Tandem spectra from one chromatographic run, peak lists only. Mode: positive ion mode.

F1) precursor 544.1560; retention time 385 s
111.0582 <8>,
266.9759 <6>,
291.9710 <7>,
292.9797 <12>,
293.9880 <6>,
305.9869 <14>,
374.0793 <6>,
376.0671 <66>,
377.0695 <18>,
392.0978 <100>,
393.1000 <24>,
394.0946 <15>,
434.1110 <12>,
446.1049 <4>,
484.1348 <12>

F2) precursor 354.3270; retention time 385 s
61.0121 <33>,
75.0302 <10>,
77.0107 <14>,
81.0752 <10>,
85.0495 <28>,
95.0135 <13>,
95.0342 <15>,
97.0491 <44>,
99.0643 <61>,
101.0443 <25>,
111.0667 <23>,
113.0240 <36>,
113.0805 <31>,
129.0663 <12>,
141.0694 <16>,
169.1272 <85>,
227.8825 <13>,
237.1534 <100>

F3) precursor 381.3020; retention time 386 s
102.0576 <36>,
105.0739 <32>,
144.9757 <42>,
147.1070 <83>,
154.0687 <33>,
158.0996 <30>,
175.1337 <34>,
178.1265 <37>,
188.1478 <34>,
201.1194 <85>,
216.1449 <100>,
217.1434 <35>,
218.1537 <93>,
251.1608 <61>,
266.1852 <35>,
309.1984 <31>,
321.1598 <39>,
337.1965 <30>

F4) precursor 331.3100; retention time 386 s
60.0475 <30>,
67.0559 <8>,
70.0309 <10>,
79.0566 <16>,
81.0745 <16>,
85.1030 <9>,
88.0434 <51>,
91.0550 <14>,
95.0880 <40>,
97.1003 <16>,
106.0535 <100>,
107.0546 <8>,
109.1016 <25>,
123.1243 <8>,
144.0758 <8>,
160.0753 <7>,
168.0829 <11>,
238.2596 <6>

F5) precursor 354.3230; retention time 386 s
61.0135 <17>,
75.0289 <11>,
81.0691 <17>,
85.0498 <77>,
95.0161 <12>,
97.0499 <61>,
98.0496 <13>,
99.0653 <93>,
100.0699 <13>,
101.0427 <60>,
101.0550 <12>,
111.0679 <17>,
113.0266 <34>,
113.0812 <33>,
129.0784 <11>,
169.1277 <78>,
211.8900 <16>,
237.1552 <100>

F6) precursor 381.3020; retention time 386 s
105.0697 <36>,
156.0956 <32>,
158.0990 <64>,
159.1039 <35>,
160.1171 <30>,
172.1168 <48>,
173.1188 <55>,
186.0958 <100>,
188.1496 <45>,
201.1212 <68>,
202.1237 <41>,
216.1436 <98>,
217.1438 <31>,
218.1573 <61>,
237.1540 <29>,
266.1853 <31>,
365.2257 <33>,
367.2507 <35>

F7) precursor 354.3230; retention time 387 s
61.0123 <45>,
77.0079 <13>,
85.0488 <28>,
86.0544 <11>,
97.0499 <68>,
99.0658 <100>,
100.0646 <14>,
101.0450 <17>,
103.0515 <12>,
111.0656 <11>,
113.0831 <40>,
120.0838 <11>,
128.0662 <11>,
169.1276 <61>,
174.1057 <12>,
209.8717 <13>,
237.1357 <17>,
237.1546 <74>

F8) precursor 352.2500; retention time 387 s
61.0136 <26>,
75.0295 <39>,
77.0086 <12>,
79.0583 <13>,
81.0708 <16>,
83.1021 <9>,
85.0498 <67>,
97.0507 <61>,
99.0648 <100>,
101.0432 <39>,
102.0410 <15>,
103.0607 <11>,
105.0731 <8>,
111.0649 <17>,
113.0806 <67>,
115.0600 <10>,
127.0985 <23>,
209.8707 <11>

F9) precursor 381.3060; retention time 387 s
135.1100 <47>,
146.0997 <29>,
147.1098 <29>,
158.1024 <60>,
159.1054 <63>,
160.1140 <45>,
172.1097 <33>,
173.1254 <32>,
174.1288 <36>,
178.1268 <49>,
186.0952 <66>,
187.1019 <27>,
192.1422 <29>,
201.1221 <99>,
216.1419 <100>,
218.1567 <59>,
239.1562 <28>,
251.1580 <27>

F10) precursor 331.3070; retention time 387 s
60.0482 <16>,
67.0563 <12>,
79.0562 <10>,
81.0643 <5>,
81.0736 <17>,
88.0420 <34>,
95.0879 <25>,
96.0878 <5>,
106.0525 <100>,
109.1058 <10>,
200.0097 <5>,
278.8965 <4>

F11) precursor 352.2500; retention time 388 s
59.0357 <16>,
61.0145 <11>,
73.0535 <12>,
75.0286 <39>,
77.0084 <24>,
81.0722 <23>,
85.0502 <84>,
89.0460 <20>,
95.0929 <12>,
97.0493 <100>,
99.0642 <100>,
101.0448 <51>,
111.0654 <29>,
112.0626 <14>,
113.0818 <40>,
115.0613 <13>,
209.8809 <16>,
243.9714 <15>

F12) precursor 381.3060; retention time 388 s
84.0476 <17>,
91.0592 <21>,
135.1079 <30>,
145.0930 <43>,
146.1046 <23>,
147.1037 <30>,
158.1036 <40>,
160.1144 <27>,
161.1236 <22>,
172.1159 <59>,
173.1226 <42>,
178.1265 <77>,
182.1004 <20>,
186.0949 <46>,
201.1193 <100>,
216.1428 <93>,
218.1556 <27>,
252.1698 <23>

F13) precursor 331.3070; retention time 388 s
60.0475 <22>,
67.0580 <9>,
71.0909 <5>,
81.0734 <25>,
85.1051 <6>,
88.0415 <40>,
89.0413 <6>,
93.0732 <5>,
95.0886 <25>,
99.1082 <6>,
106.0525 <100>,
107.0578 <17>,
109.1049 <9>,
142.0795 <5>,
266.2552 <6>,
278.8862 <5>,
278.9000 <8>,
292.1024 <6>

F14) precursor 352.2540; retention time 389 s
61.0127 <50>,
75.0294 <26>,
76.0249 <9>,
77.0042 <17>,
79.0549 <13>,
85.0506 <72>,
95.0365 <10>,
95.0907 <13>,
97.0486 <61>,
99.0661 <100>,
100.0701 <10>,
101.0431 <25>,
111.0666 <49>,
113.0795 <50>,
121.0656 <9>,
227.8847 <18>,
239.1311 <16>,
321.3104 <30>

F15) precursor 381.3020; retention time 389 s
95.0840 <26>,
134.1009 <28>,
135.1062 <50>,
160.1158 <31>,
162.1228 <20>,
172.1181 <22>,
173.1239 <44>,
178.1253 <100>,
186.0981 <33>,
201.1177 <70>,
202.1155 <20>,
216.1447 <45>,
218.1586 <58>,
224.1472 <21>,
238.1474 <22>,
252.1673 <29>,
295.1738 <21>,
367.2357 <21>

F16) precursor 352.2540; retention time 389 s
61.0130 <23>,
69.0757 <8>,
71.0888 <10>,
75.0278 <23>,
77.0100 <21>,
79.0417 <15>,
81.0733 <8>,
85.0486 <63>,
89.0455 <11>,
95.0350 <8>,
97.0506 <51>,
97.1014 <7>,
99.0657 <100>,
100.0691 <6>,
101.0442 <34>,
102.0439 <6>,
111.0667 <17>,
113.0803 <52>

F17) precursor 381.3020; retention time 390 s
93.0736 <25>,
120.0857 <36>,
147.1067 <35>,
159.1097 <25>,
160.1157 <37>,
173.1252 <25>,
178.1287 <100>,
180.9885 <32>,
186.0957 <32>,
192.1453 <43>,
201.1228 <61>,
204.1433 <33>,
216.1463 <35>,
218.1613 <61>,
225.1424 <24>,
238.1476 <28>,
252.1674 <25>,
294.1665 <26>

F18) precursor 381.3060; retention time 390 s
91.0600 <12>,
105.0737 <16>,
128.0543 <16>,
133.0961 <17>,
135.1085 <32>,
147.1065 <15>,
148.1148 <12>,
160.1138 <19>,
161.1224 <27>,
174.1315 <13>,
178.1262 <100>,
186.0926 <12>,
201.1199 <23>,
216.1446 <38>,
218.1588 <50>,
219.1615 <16>,
238.1514 <17>,
306.9200 <12>

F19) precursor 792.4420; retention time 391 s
70.0684 <7>,
84.0480 <15>,
86.0996 <9>,
102.0580 <13>,
115.0894 <17>,
136.0798 <32>,
148.1160 <56>,
176.1118 <9>,
190.1268 <100>,
191.1317 <7>,
193.1386 <13>,
198.1271 <6>,
217.1400 <6>,
218.1233 <11>,
226.1244 <29>,
249.1642 <11>,
254.2528 <6>,
620.3160 <5>

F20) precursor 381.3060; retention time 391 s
81.0749 <15>,
93.0765 <29>,
120.0816 <15>,
132.0891 <34>,
135.1072 <14>,
147.1090 <24>,
153.0727 <40>,
158.1022 <15>,
174.1343 <18>,
175.1431 <14>,
178.1271 <100>,
201.1199 <23>,
218.1621 <31>,
220.1134 <16>,
238.1437 <23>,
251.1607 <39>,
279.1912 <18>,
309.2135 <20>

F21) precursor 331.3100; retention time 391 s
60.0449 <22>,
67.0583 <9>,
69.0739 <10>,
71.0861 <11>,
81.0727 <21>,
83.0870 <12>,
85.1065 <8>,
88.0419 <25>,
93.0716 <8>,
95.0889 <43>,
98.1096 <7>,
106.0522 <100>,
109.1029 <12>,
147.9288 <9>,
157.0610 <9>,
172.0137 <8>,
262.1603 <14>,
291.9621 <9>

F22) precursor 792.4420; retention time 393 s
70.0684 <9>,
84.0469 <13>,
86.1008 <9>,
102.0568 <20>,
115.0903 <16>,
136.0794 <27>,
148.1150 <55>,
176.1124 <14>,
190.1270 <100>,
191.1318 <13>,
193.1390 <12>,
217.1386 <6>,
218.1244 <6>,
226.1237 <18>,
247.1124 <7>,
249.1670 <9>,
254.2547 <9>,
286.1606 <5>

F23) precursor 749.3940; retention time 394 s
301.0609 <11>,
303.0750 <100>,
469.3194 <11>,
749.3980 <15>

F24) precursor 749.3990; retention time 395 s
301.0616 <8>,
303.0748 <100>,
304.0766 <10>,
469.3127 <11>,
749.3966 <16>

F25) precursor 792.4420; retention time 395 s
70.0697 <13>,
84.0478 <14>,
102.0585 <9>,
115.0890 <20>,
136.0788 <31>,
148.1155 <71>,
176.1106 <14>,
190.1258 <100>,
191.1253 <11>,
193.1388 <8>,
217.1241 <10>,
218.1247 <25>,
226.1208 <42>,
254.2484 <13>,
428.1672 <13>,
545.2510 <8>,
620.3205 <15>,
647.3449 <12>

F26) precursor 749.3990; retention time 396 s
93.0734 <4>,
145.1032 <4>,
203.0569 <4>,
243.0541 <4>,
301.0640 <18>,
303.0739 <100>,
304.0844 <5>,
469.3185 <17>,
749.3975 <13>

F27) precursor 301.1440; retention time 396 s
79.0587 <29>,
81.0728 <41>,
91.0595 <80>,
93.0720 <77>,
103.0555 <26>,
105.0715 <28>,
110.1076 <60>,
123.0042 <30>,
137.0642 <27>,
160.0730 <56>,
181.1023 <28>,
200.9368 <51>,
209.1479 <40>,
212.2278 <100>,
221.0704 <28>,
250.9828 <68>,
250.9995 <83>,
282.0561 <39>

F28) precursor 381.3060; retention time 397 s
81.0747 <33>,
101.0422 <31>,
108.0817 <35>,
135.1154 <19>,
147.1089 <36>,
155.0885 <26>,
160.1124 <21>,
161.1258 <19>,
178.1256 <100>,
216.1486 <20>,
218.1628 <35>,
237.1511 <18>,
251.1585 <21>,
252.1675 <40>,
266.1787 <32>,
279.1945 <22>,
309.2059 <26>,
340.1942 <26>

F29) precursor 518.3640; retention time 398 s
86.0993 <9>,
97.0728 <2>,
137.0724 <45>,
238.1165 <2>,
270.1604 <2>,
293.9729 <3>,
293.9940 <2>,
305.9849 <2>,
309.0561 <2>,
376.0625 <10>,
377.0723 <3>,
377.2856 <2>,
475.2998 <2>,
476.1431 <4>,
500.3443 <5>,
518.3633 <100>

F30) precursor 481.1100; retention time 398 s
252.9585 <5>,
291.9691 <7>,
292.9787 <24>,
293.9851 <10>,
305.9872 <19>,
334.0194 <7>,
376.0646 <100>,
377.0688 <19>,
378.0622 <13>

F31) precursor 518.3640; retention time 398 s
84.0471 <2>,
93.0762 <2>,
119.0911 <4>,
137.0717 <43>,
138.0756 <3>,
192.0741 <2>,
199.1873 <4>,
248.1032 <2>,
292.9772 <2>,
305.9936 <2>,
376.0683 <6>,
377.0472 <3>,
390.0889 <2>,
433.9347 <3>,
446.1292 <2>,
456.2068 <2>,
500.3591 <3>,
518.3654 <100>

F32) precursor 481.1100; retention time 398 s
252.9630 <6>,
291.9732 <9>,
292.9794 <30>,
293.9843 <9>,
305.9875 <13>,
334.0197 <6>,
376.0668 <100>,
377.0706 <17>,
378.0646 <9>

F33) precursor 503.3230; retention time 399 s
102.0531 <5>,
105.0776 <4>,
113.0569 <5>,
158.0746 <5>,
192.9816 <3>,
213.1356 <3>,
220.1397 <4>,
275.1083 <4>,
281.0462 <4>,
284.8130 <3>,
321.0002 <3>,
379.2375 <3>,
379.8494 <7>,
416.0631 <12>,
441.0818 <3>,
463.5199 <3>,
485.3144 <7>,
503.3220 <100>

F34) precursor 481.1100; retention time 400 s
251.9498 <4>,
252.9600 <7>,
291.9716 <11>,
292.9798 <22>,
293.9836 <12>,
305.9876 <16>,
320.0032 <5>,
334.0142 <5>,
376.0672 <100>,
377.0713 <15>,
378.0615 <7>

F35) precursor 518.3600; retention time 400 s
79.0630 <9>,
84.0483 <3>,
86.0996 <6>,
91.0588 <5>,
93.0734 <3>,
130.0487 <3>,
137.0730 <38>,
147.0586 <4>,
199.1832 <4>,
240.1703 <3>,
242.1278 <3>,
305.9866 <4>,
320.0091 <3>,
334.0189 <4>,
378.0611 <8>,
404.2953 <5>,
500.3553 <4>,
518.3654 <100>

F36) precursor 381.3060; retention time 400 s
81.0709 <16>,
84.0490 <18>,
93.0728 <30>,
99.0579 <16>,
108.0828 <20>,
121.0888 <14>,
135.1074 <34>,
160.1143 <39>,
174.1317 <14>,
178.1268 <100>,
204.1492 <15>,
218.1553 <36>,
228.1384 <25>,
251.1585 <32>,
265.1765 <27>,
266.1830 <18>,
267.1921 <14>,
300.0848 <13>

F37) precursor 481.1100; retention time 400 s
169.9769 <4>,
251.9514 <4>,
252.9610 <7>,
291.9725 <6>,
292.9811 <29>,
293.9842 <14>,
305.9869 <20>,
306.9877 <4>,
334.0210 <6>,
376.0667 <100>,
377.0686 <10>,
378.0664 <11>

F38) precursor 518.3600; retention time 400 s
84.0471 <11>,
86.0992 <15>,
102.0578 <5>,
132.0509 <3>,
136.1135 <6>,
137.0726 <48>,
148.1176 <3>,
183.1219 <3>,
185.1745 <3>,
189.1733 <3>,
199.1881 <3>,
201.1310 <8>,
267.2499 <3>,
292.9795 <4>,
368.2521 <3>,
376.0756 <8>,
376.2955 <3>,
518.3628 <100>

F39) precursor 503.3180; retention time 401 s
96.0888 <3>,
131.0901 <4>,
190.1206 <4>,
203.0636 <3>,
209.1332 <3>,
211.1561 <4>,
364.0994 <4>,
374.0127 <4>,
376.7781 <3>,
379.2228 <3>,
402.1262 <3>,
408.7801 <5>,
416.0548 <12>,
455.1567 <4>,
459.3257 <3>,
462.1732 <9>,
485.3054 <12>,
503.3200 <100>

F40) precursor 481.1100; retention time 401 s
169.9790 <6>,
220.9882 <6>,
252.9606 <9>,
291.9734 <7>,
292.9782 <23>,
293.9881 <12>,
305.9882 <20>,
320.0082 <5>,
334.0201 <6>,
376.0662 <100>,
377.0674 <12>,
378.0647 <12>,
456.0871 <4>

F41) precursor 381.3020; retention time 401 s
105.0732 <41>,
119.0892 <25>,
131.0923 <42>,
134.1009 <51>,
135.1056 <39>,
147.1109 <64>,
149.1223 <28>,
160.1137 <72>,
175.1418 <26>,
176.1454 <37>,
178.1222 <100>,
218.1591 <94>,
238.1494 <50>,
239.1588 <30>,
266.1831 <96>,
266.2183 <29>,
279.1902 <35>,
350.2427 <28>

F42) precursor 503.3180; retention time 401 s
74.0648 <13>,
89.0601 <11>,
95.0922 <7>,
119.0869 <6>,
136.1156 <6>,
164.0884 <5>,
167.9997 <4>,
181.1406 <15>,
195.1179 <5>,
283.8176 <8>,
292.9964 <5>,
306.1917 <8>,
317.1422 <4>,
375.0373 <4>,
417.0667 <5>,
459.3362 <6>,
486.3128 <5>,
503.3214 <100>

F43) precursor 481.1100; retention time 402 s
169.9784 <6>,
252.9621 <6>,
292.9803 <20>,
293.9793 <8>,
305.9872 <18>,
306.9966 <5>,
320.0060 <4>,
376.0676 <100>,
377.0682 <14>,
378.0675 <14>

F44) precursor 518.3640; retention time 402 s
114.0558 <1>,
137.0728 <26>,
147.0562 <2>,
152.0422 <2>,
187.1425 <3>,
199.1863 <5>,
201.1236 <3>,
227.1797 <2>,
322.2494 <2>,
328.1917 <1>,
376.0693 <3>,
397.1605 <2>,
404.2845 <2>,
441.1456 <1>,
473.1463 <2>,
500.3475 <4>,
501.3394 <1>,
518.3618 <100>

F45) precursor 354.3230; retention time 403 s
61.0141 <19>,
71.0390 <10>,
75.0285 <19>,
85.0502 <36>,
86.0522 <7>,
95.0339 <17>,
95.0899 <10>,
97.0500 <48>,
97.1051 <11>,
98.0499 <16>,
99.0660 <100>,
101.0467 <26>,
109.0484 <10>,
110.1109 <12>,
111.0672 <13>,
113.0812 <31>,
127.0942 <12>,
209.8802 <12>

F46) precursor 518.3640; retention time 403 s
86.0991 <5>,
102.0581 <3>,
137.0723 <42>,
138.0718 <2>,
207.1682 <2>,
376.2855 <3>,
404.2796 <2>,
500.3633 <3>,
501.3463 <2>,
518.3637 <100>

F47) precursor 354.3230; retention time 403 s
59.0326 <10>,
61.0135 <23>,
75.0286 <57>,
77.0067 <12>,
85.0486 <76>,
86.0481 <10>,
89.0454 <15>,
95.0357 <11>,
97.0512 <76>,
99.0660 <100>,
100.0687 <11>,
101.0457 <51>,
109.0492 <10>,
111.0667 <29>,
111.1212 <10>,
113.0821 <36>,
121.0994 <10>,
296.9693 <16>

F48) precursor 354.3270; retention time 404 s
59.0327 <7>,
61.0148 <28>,
71.0327 <8>,
75.0289 <46>,
77.0088 <13>,
83.0906 <14>,
85.0491 <100>,
86.0532 <8>,
89.0406 <7>,
97.0499 <85>,
99.0650 <100>,
100.0648 <11>,
101.0461 <24>,
103.0589 <7>,
111.0647 <12>,
113.0801 <49>,
127.0955 <8>,
184.1181 <7>

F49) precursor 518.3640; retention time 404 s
86.0992 <12>,
137.0717 <37>,
138.0748 <2>,
201.1250 <2>,
227.1755 <2>,
248.0990 <3>,
404.2764 <4>,
500.3510 <3>,
518.3625 <100>

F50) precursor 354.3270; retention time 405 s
61.0136 <19>,
69.0710 <7>,
75.0299 <32>,
77.0075 <26>,
81.0721 <9>,
83.0319 <9>,
83.0922 <10>,
85.0508 <48>,
95.0368 <25>,
95.0874 <10>,
97.0487 <56>,
99.0651 <100>,
100.0680 <28>,
101.0456 <48>,
111.0649 <21>,
113.0823 <65>,
127.0972 <10>,
241.1744 <9>

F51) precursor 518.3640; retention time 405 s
137.0727 <18>,
138.0773 <2>,
177.1679 <1>,
185.1688 <1>,
199.1886 <1>,
201.1268 <3>,
223.1752 <1>,
227.1767 <1>,
240.1986 <1>,
248.0991 <1>,
266.1169 <1>,
391.1045 <1>,
392.0826 <1>,
404.2805 <2>,
442.9536 <1>,
500.3475 <2>,
501.3558 <2>,
518.3636 <100>

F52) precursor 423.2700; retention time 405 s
94.0703 <5>,
147.1090 <6>,
149.0481 <5>,
192.1435 <14>,
218.1554 <13>,
221.1284 <4>,
263.1535 <25>,
264.1540 <12>,
291.1886 <7>,
293.1723 <26>,
308.1909 <21>,
309.1969 <11>,
319.1826 <6>,
334.2104 <12>,
379.2422 <62>,
380.2512 <12>,
405.2567 <100>,
406.2614 <25>

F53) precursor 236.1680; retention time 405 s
94.0667 <5>,
105.0745 <5>,
106.0692 <19>,
107.0758 <28>,
108.0817 <7>,
120.0865 <4>,
121.0924 <4>,
122.0998 <100>,
123.1037 <10>,
134.1017 <6>,
135.1056 <5>,
136.1162 <6>,
145.0952 <4>,
146.0993 <9>,
149.1253 <5>,
150.1321 <14>,
160.1141 <7>,
178.1282 <11>

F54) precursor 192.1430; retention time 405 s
79.0558 <7>,
81.0674 <7>,
91.0586 <19>,
106.0685 <44>,
107.0518 <11>,
107.0761 <19>,
108.0835 <10>,
117.0701 <7>,
118.0602 <6>,
118.0703 <5>,
120.0824 <95>,
121.0914 <51>,
122.1007 <16>,
133.0940 <7>,
134.0993 <100>,
148.1143 <20>,
149.1261 <8>,
165.0748 <6>

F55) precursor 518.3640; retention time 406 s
84.0471 <4>,
86.0996 <19>,
137.0721 <38>,
182.0870 <2>,
199.1831 <7>,
201.1285 <8>,
205.1665 <2>,
223.1773 <2>,
227.1832 <2>,
229.1210 <2>,
240.1952 <2>,
248.1068 <4>,
282.1833 <2>,
350.2166 <3>,
350.2337 <2>,
404.2820 <2>,
414.2607 <3>,
518.3663 <100>

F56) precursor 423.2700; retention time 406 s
147.1082 <7>,
192.1438 <15>,
215.1333 <6>,
218.1560 <15>,
219.1641 <5>,
263.1586 <40>,
264.1598 <5>,
291.1936 <4>,
293.1678 <17>,
294.1706 <7>,
308.1939 <13>,
319.1791 <5>,
334.2040 <9>,
335.2148 <6>,
379.2425 <100>,
380.2442 <18>,
405.2552 <99>,
406.2670 <20>

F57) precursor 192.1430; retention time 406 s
77.0415 <7>,
86.0433 <5>,
91.0556 <18>,
94.0658 <7>,
106.0699 <37>,
107.0540 <5>,
107.0768 <13>,
107.0832 <5>,
118.0665 <8>,
119.0727 <10>,
120.0840 <45>,
121.0912 <19>,
122.0991 <15>,
132.0816 <7>,
134.1001 <100>,
135.1048 <11>,
148.1172 <12>,
149.1212 <10>

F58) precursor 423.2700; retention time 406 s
192.1403 <7>,
218.1598 <12>,
263.1556 <31>,
264.1607 <6>,
291.1844 <4>,
293.1678 <26>,
294.1656 <5>,
308.1908 <12>,
319.1812 <7>,
333.1859 <4>,
334.2103 <9>,
379.2396 <75>,
380.2428 <23>,
405.2558 <100>,
406.2595 <28>

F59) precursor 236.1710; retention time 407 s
106.0684 <14>,
107.0760 <26>,
108.0827 <6>,
120.0842 <6>,
121.0923 <5>,
122.0999 <100>,
123.1044 <11>,
134.0994 <4>,
135.1070 <4>,
136.1138 <6>,
146.1001 <6>,
150.1306 <14>,
160.1160 <6>,
178.1275 <8>,
192.1461 <4>

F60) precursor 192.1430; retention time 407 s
77.0450 <11>,
79.0574 <7>,
91.0554 <14>,
106.0684 <41>,
107.0763 <24>,
108.0829 <7>,
117.0723 <6>,
118.0681 <12>,
119.0775 <8>,
120.0826 <83>,
121.0905 <37>,
122.0975 <14>,
132.0848 <7>,
134.1005 <100>,
135.0467 <7>,
135.1038 <12>,
148.1155 <19>,
149.1197 <11>

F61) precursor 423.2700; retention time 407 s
147.1045 <9>,
192.1423 <12>,
218.1585 <11>,
263.1302 <4>,
263.1572 <31>,
264.1615 <6>,
293.1706 <21>,
294.1766 <5>,
308.1905 <9>,
309.2033 <4>,
319.1803 <5>,
334.2068 <9>,
335.2148 <7>,
379.2437 <75>,
380.2468 <15>,
405.2570 <100>,
406.2643 <20>

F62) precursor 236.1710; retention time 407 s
106.0691 <15>,
107.0760 <25>,
108.0836 <7>,
120.0854 <6>,
121.0892 <5>,
122.0997 <100>,
123.1039 <10>,
146.0991 <5>,
149.1239 <4>,
150.1306 <11>,
160.1173 <9>

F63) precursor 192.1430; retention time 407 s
91.0578 <12>,
94.0692 <5>,
105.0732 <8>,
106.0693 <38>,
107.0527 <8>,
107.0784 <30>,
108.0824 <10>,
117.0695 <5>,
119.0767 <11>,
120.0838 <72>,
121.0911 <22>,
134.1008 <100>,
135.1055 <12>,
148.1194 <11>,
149.1208 <7>,
150.0038 <5>,
150.1191 <5>,
158.1040 <7>

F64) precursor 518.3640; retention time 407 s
84.0487 <7>,
86.0990 <22>,
102.0600 <3>,
130.0547 <3>,
137.0712 <49>,
141.0584 <3>,
158.1189 <3>,
170.1244 <2>,
199.1878 <7>,
201.1287 <9>,
223.1810 <2>,
227.1785 <3>,
240.1980 <2>,
248.1045 <4>,
354.0657 <2>,
398.1929 <3>,
439.3046 <2>,
518.3634 <100>

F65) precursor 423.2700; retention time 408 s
192.1422 <8>,
218.1600 <13>,
263.1563 <30>,
264.1605 <6>,
291.1790 <4>,
293.1682 <20>,
294.1711 <7>,
308.1910 <13>,
319.1805 <4>,
333.1973 <5>,
334.2030 <6>,
335.2081 <6>,
379.2399 <82>,
380.2489 <11>,
405.2561 <100>,
406.2604 <18>

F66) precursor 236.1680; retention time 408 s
105.0742 <6>,
106.0675 <14>,
107.0766 <35>,
108.0822 <7>,
121.0945 <5>,
122.0999 <100>,
123.1043 <10>,
132.0819 <5>,
134.1004 <6>,
136.1144 <8>,
146.1013 <7>,
150.1322 <10>,
160.1153 <5>,
178.1258 <8>

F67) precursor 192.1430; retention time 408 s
77.0418 <10>,
79.0581 <9>,
91.0575 <8>,
93.0575 <6>,
94.0643 <8>,
106.0689 <34>,
107.0521 <7>,
107.0773 <18>,
115.0564 <5>,
118.0705 <9>,
119.0743 <10>,
120.0832 <69>,
121.0885 <19>,
122.1003 <25>,
134.1009 <100>,
135.1047 <7>,
148.1148 <31>,
158.0996 <8>

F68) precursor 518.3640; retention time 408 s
86.0981 <23>,
102.0563 <3>,
110.1008 <4>,
137.0722 <83>,
138.0742 <11>,
172.0603 <4>,
183.1127 <4>,
185.1702 <5>,
192.1418 <4>,
195.1823 <6>,
199.1873 <8>,
201.1271 <7>,
205.1622 <6>,
376.2963 <4>,
406.1111 <4>,
500.3601 <5>,
501.3546 <4>,
518.3668 <100>

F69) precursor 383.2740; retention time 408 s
131.0804 <5>,
132.0844 <13>,
133.0860 <6>,
136.0814 <5>,
146.1002 <21>,
147.1072 <32>,
148.1133 <15>,
160.1163 <32>,
161.1192 <7>,
174.1340 <12>,
175.1376 <19>,
192.1432 <10>,
218.1585 <100>,
219.1606 <8>,
226.1488 <5>,
239.1633 <9>,
282.1808 <4>

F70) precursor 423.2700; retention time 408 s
117.0708 <5>,
192.1431 <13>,
218.1607 <9>,
236.1670 <6>,
258.1564 <5>,
263.1574 <48>,
264.1628 <6>,
291.1972 <4>,
293.1676 <32>,
294.1684 <6>,
308.1958 <16>,
334.2019 <7>,
335.2166 <9>,
379.2411 <100>,
380.2455 <23>,
405.2582 <91>,
406.2617 <29>,
423.2672 <6>

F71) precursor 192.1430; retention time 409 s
77.0417 <12>,
91.0555 <7>,
105.0731 <10>,
106.0681 <47>,
107.0497 <9>,
107.0769 <12>,
118.0735 <9>,
119.0761 <8>,
120.0841 <46>,
121.0895 <17>,
122.0988 <8>,
132.0886 <6>,
134.1006 <100>,
135.1048 <16>,
144.0850 <6>,
148.1161 <23>,
149.1235 <15>,
159.1045 <7>

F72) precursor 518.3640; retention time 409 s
81.0720 <4>,
84.0464 <8>,
86.1016 <23>,
95.0887 <5>,
102.0574 <7>,
109.1013 <6>,
130.0526 <5>,
137.0723 <71>,
154.1619 <3>,
199.1860 <16>,
201.1287 <18>,
207.1770 <4>,
227.1825 <10>,
249.0821 <3>,
342.2051 <4>,
404.2763 <4>,
500.3613 <5>,
518.3663 <100>

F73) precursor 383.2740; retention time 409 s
84.0467 <5>,
130.0511 <9>,
132.0831 <8>,
146.1013 <9>,
147.1089 <46>,
148.1112 <13>,
160.1140 <29>,
172.1208 <4>,
174.1326 <10>,
175.1387 <14>,
190.1243 <4>,
192.1412 <14>,
200.1461 <4>,
218.1591 <100>,
219.1620 <7>,
226.1509 <7>,
239.1597 <16>,
241.1739 <6>

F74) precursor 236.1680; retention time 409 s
94.0681 <4>,
106.0685 <27>,
107.0760 <21>,
108.0840 <13>,
122.1001 <100>,
123.1034 <9>,
132.0849 <5>,
134.0986 <7>,
135.1062 <5>,
145.0927 <5>,
146.1022 <7>,
150.1325 <12>,
151.1375 <5>,
164.1150 <4>,
178.1243 <9>,
193.1470 <4>
